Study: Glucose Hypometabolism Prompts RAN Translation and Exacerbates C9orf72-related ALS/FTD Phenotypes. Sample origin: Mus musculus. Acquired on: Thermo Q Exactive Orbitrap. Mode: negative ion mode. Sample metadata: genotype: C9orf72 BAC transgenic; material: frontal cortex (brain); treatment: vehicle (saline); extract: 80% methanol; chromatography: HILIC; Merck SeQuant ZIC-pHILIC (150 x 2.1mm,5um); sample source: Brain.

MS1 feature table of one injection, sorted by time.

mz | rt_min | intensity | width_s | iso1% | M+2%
340.940 | 13.87 | 3.8e4 | 21 | - | -
235.913 | 13.87 | 3.6e4 | 24 | - | -
232.924 | 13.87 | 2.7e4 | 48 | - | -
314.888 | 13.87 | 2.4e4 | 30 | - | -
302.010 | 13.87 | 2.1e4 | 12 | - | -
154.975 | 13.89 | 2.3e5 | 11 | - | -
259.013 | 13.89 | 2.2e5 | 16 | - | -
170.997 | 13.89 | 1.3e5 | 93 | - | -
232.952 | 13.89 | 5.7e4 | 12 | - | -
310.929 | 13.89 | 4.6e4 | 11 | - | -
206.030 | 13.89 | 4.6e4 | 17 | - | -
288.959 | 13.89 | 3.3e4 | 13 | - | -
135.945 | 13.89 | 2.8e4 | 25 | - | -
256.950 | 13.89 | 2.2e4 | 53 | - | -
214.996 | 13.89 | 2.1e4 | 11 | - | -
294.880 | 13.89 | 2.0e4 | 34 | - | -
254.991 | 13.92 | 4.6e4 | 12 | - | -
366.936 | 13.92 | 4.4e4 | 12 | - | -
119.030 | 13.92 | 3.1e4 | 13 | - | -
204.938 | 13.92 | 2.3e4 | 22 | - | -
137.986 | 13.92 | 2.2e4 | 57 | - | -
231.949 | 13.92 | 2.2e4 | 45 | - | -
350.860 | 13.92 | 2.2e4 | 27 | - | -
219.051 | 13.92 | 2.1e4 | 22 | - | -
273.883 | 13.92 | 1.9e4 | 64 | - | -
124.007 | 13.94 | 2.0e5 | 14 | - | -
152.002 | 13.94 | 9.9e4 | 12 | - | -
254.034 | 13.94 | 4.1e4 | 12 | - | -
226.942 | 13.94 | 2.6e4 | 12 | - | -
332.021 | 13.94 | 2.4e4 | 13 | - | -
120.012 | 13.94 | 2.4e4 | 24 | - | -
447.934 | 13.94 | 2.2e4 | 7 | - | -
218.013 | 13.96 | 1.2e5 | 9 | - | -
125.900 | 13.96 | 5.0e4 | 17 | - | -
240.018 | 13.96 | 3.5e4 | 13 | - | -
89.047 | 13.96 | 2.4e4 | 23 | - | -
408.891 | 13.96 | 2.4e4 | 71 | - | -
209.030 | 13.98 | 8.6e4 | 66 | - | -
118.998 | 13.98 | 6.8e4 | 14 | - | -
188.020 | 13.98 | 3.6e4 | 14 | - | -
140.046 | 13.98 | 2.4e4 | 105 | - | -
131.082 | 14.00 | 7.7e4 | 19 | - | -
459.065 | 14.00 | 7.5e4 | 11 | - | -
325.519 | 14.00 | 4.1e4 | 15 | - | -
652.046 | 14.00 | 3.7e4 | 13 | - | -
589.078 | 14.00 | 2.2e4 | 13 | - | -
127.003 | 14.02 | 6.9e4 | 22 | - | -
500.083 | 14.05 | 6.2e4 | 11 | - | -
149.009 | 14.05 | 4.5e4 | 11 | - | -
161.035 | 14.05 | 2.6e4 | 113 | - | -
588.075 | 14.07 | 1.2e5 | 13 | - | -
489.076 | 14.07 | 1.2e5 | 15 | 18 | -
169.087 | 14.07 | 5.0e4 | 300 | - | -
426.022 | 14.07 | 4.6e4 | 28 | - | -
445.025 | 14.07 | 4.4e4 | 14 | - | -
347.047 | 14.07 | 3.2e4 | 11 | - | -
149.024 | 14.07 | 3.0e4 | 263 | - | -
340.923 | 14.07 | 2.7e4 | 48 | - | -
341.039 | 14.07 | 2.5e4 | 11 | - | -
152.046 | 14.07 | 2.2e4 | 106 | - | -
282.957 | 14.07 | 1.9e4 | 48 | - | -
181.014 | 14.09 | 1.2e5 | 31 | - | -
303.065 | 14.09 | 1.0e5 | 15 | - | -
303.097 | 14.09 | 6.7e4 | 6 | - | -
511.105 | 14.09 | 5.0e4 | 13 | - | -
303.106 | 14.09 | 4.4e4 | 13 | - | -
479.037 | 14.09 | 3.3e4 | 14 | - | -
303.218 | 14.09 | 3.2e4 | 8 | - | -
165.040 | 14.09 | 3.1e4 | 58 | - | -
128.030 | 14.09 | 2.8e4 | 24 | - | -
475.087 | 14.09 | 2.8e4 | 15 | - | -
226.035 | 14.09 | 2.7e4 | 14 | - | -
120.994 | 14.09 | 2.6e4 | 18 | - | -
178.051 | 14.09 | 2.2e4 | 223 | - | -
138.031 | 14.09 | 2.2e4 | 70 | - | -
534.044 | 14.09 | 2.1e4 | 13 | - | -
112.999 | 14.11 | 2.2e5 | 49 | - | -
125.900 | 14.11 | 5.8e4 | 8 | - | -
390.981 | 14.11 | 4.9e4 | 43 | - | -
119.039 | 14.11 | 3.6e4 | 77 | - | -
122.033 | 14.11 | 2.8e4 | 266 | - | -
312.007 | 14.11 | 2.8e4 | 31 | - | -
304.187 | 14.11 | 2.3e4 | 15 | - | -
429.051 | 14.11 | 2.3e4 | 14 | - | -
461.027 | 14.13 | 2.7e5 | 16 | 19 | -
325.065 | 14.13 | 2.6e5 | 14 | 15 | -
423.042 | 14.13 | 6.7e4 | 13 | - | -
75.773 | 14.13 | 4.7e4 | 15 | - | -
400.066 | 14.13 | 2.9e4 | 16 | - | -
182.046 | 14.13 | 2.8e4 | 87 | - | -
502.983 | 14.13 | 2.8e4 | 15 | - | -
407.068 | 14.13 | 2.2e4 | 10 | - | -
443.016 | 14.15 | 2.6e5 | 16 | 17 | -
665.068 | 14.15 | 1.4e5 | 13 | 18 | -
313.004 | 14.15 | 9.4e4 | 28 | - | -
443.097 | 14.15 | 4.8e4 | 14 | - | -
495.110 | 14.15 | 4.4e4 | 14 | - | -
629.156 | 14.15 | 4.3e4 | 10 | - | -
381.061 | 14.15 | 3.8e4 | 15 | - | -
539.004 | 14.15 | 3.6e4 | 19 | - | -
